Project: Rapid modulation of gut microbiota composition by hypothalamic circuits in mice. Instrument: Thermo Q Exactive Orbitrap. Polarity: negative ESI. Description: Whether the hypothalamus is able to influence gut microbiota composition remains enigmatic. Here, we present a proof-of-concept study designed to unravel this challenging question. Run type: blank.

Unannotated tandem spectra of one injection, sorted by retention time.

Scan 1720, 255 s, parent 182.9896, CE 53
> 30 %: m/z 68.996
5–30 %: m/z 112.987

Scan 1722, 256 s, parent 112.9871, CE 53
> 30 %: m/z 68.996

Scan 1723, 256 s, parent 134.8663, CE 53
> 30 %: m/z 99.927, 134.867
5–30 %: m/z 91.993
≤ 5 %: m/z 66.937, 91.988, 130.935

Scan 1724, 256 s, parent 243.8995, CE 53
> 30 %: m/z 61.988

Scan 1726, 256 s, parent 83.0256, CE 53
> 30 %: m/z 83.026
5–30 %: m/z 56.399, 57.118, 63.266

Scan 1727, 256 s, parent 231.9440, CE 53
> 30 %: m/z 61.988
5–30 %: m/z 99.927
≤ 5 %: m/z 187.943

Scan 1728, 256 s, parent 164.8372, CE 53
> 30 %: m/z 61.989, 164.838
5–30 %: m/z 55.958, 91.992

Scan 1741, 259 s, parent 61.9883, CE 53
> 30 %: m/z 61.988

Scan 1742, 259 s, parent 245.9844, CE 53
> 30 %: m/z 61.988

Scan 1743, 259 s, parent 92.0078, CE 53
> 30 %: m/z 53.835, 58.873, 60.055, 63.206, 66.710, 69.153, 71.942, 74.092, 90.451

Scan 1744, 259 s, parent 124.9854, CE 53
> 30 %: m/z 61.988
≤ 5 %: m/z 91.990

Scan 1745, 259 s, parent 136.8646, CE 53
> 30 %: m/z 136.864
5–30 %: m/z 65.999, 75.056, 79.958, 93.036, 93.047, 98.035, 99.927, 115.036
